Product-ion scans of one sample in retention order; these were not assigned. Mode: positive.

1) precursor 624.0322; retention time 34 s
• (413.9771,4.52)
• (477.9886,6.09)
• (540.0062,13.22)
• (541.0046,4.07)
• (558.0172,4.83)
• (622.0291,100.00)

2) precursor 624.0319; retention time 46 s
• (393.9681,6.36)
• (475.9943,4.25)
• (477.9869,6.16)
• (540.0030,18.31)
• (558.0093,5.37)
• (622.0284,100.00)

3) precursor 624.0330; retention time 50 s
• (477.9886,6.31)
• (540.0076,13.83)
• (558.0140,5.87)
• (622.0283,100.00)

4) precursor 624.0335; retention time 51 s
• (393.9701,4.44)
• (455.9888,4.76)
• (475.9920,4.71)
• (477.9883,7.03)
• (540.0057,17.57)
• (558.0153,5.19)
• (622.0279,100.00)

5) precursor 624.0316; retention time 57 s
• (331.9499,4.13)
• (413.9767,4.44)
• (475.9939,4.64)
• (477.9888,6.60)
• (540.0054,14.70)
• (558.0156,4.35)
• (622.0291,100.00)

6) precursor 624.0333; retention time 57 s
• (331.9529,5.21)
• (393.9710,4.27)
• (475.9907,4.95)
• (477.9876,7.51)
• (540.0051,17.25)
• (558.0159,5.16)
• (622.0289,100.00)
• (624.0309,4.66)

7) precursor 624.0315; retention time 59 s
• (393.9705,4.62)
• (455.9843,5.12)
• (477.9868,7.47)
• (540.0048,18.19)
• (558.0132,6.12)
• (622.0286,100.00)

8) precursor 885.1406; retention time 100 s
• (108.0808,5.32)
• (121.0268,19.56)
• (122.0310,5.03)
• (264.1214,100.00)
• (265.1249,18.04)

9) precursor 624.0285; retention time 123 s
• (477.9871,6.60)
• (540.0065,12.83)
• (558.0162,5.61)
• (622.0284,100.00)

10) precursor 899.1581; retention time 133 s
• (110.0947,11.80)
• (278.1377,100.00)
• (279.1406,27.42)
• (280.1423,5.06)

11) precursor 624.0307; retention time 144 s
• (455.9867,4.77)
• (475.9903,4.26)
• (477.9887,7.18)
• (540.0042,20.52)
• (558.0170,7.61)
• (622.0295,100.00)

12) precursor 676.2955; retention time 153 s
• (124.1106,26.49)
• (317.1593,4.83)
• (676.2943,100.00)

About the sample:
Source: Capsicum annuum
Acquired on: maXis
Study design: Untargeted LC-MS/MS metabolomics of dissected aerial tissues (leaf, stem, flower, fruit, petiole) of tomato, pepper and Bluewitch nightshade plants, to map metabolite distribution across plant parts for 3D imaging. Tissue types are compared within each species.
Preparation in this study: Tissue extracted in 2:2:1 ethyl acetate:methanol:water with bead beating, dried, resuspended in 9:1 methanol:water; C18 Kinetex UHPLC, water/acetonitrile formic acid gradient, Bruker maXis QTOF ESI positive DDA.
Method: maXis QTOF, C18, positive mode
Material: stem
Study: 3D Nightshade MaXis
MassIVE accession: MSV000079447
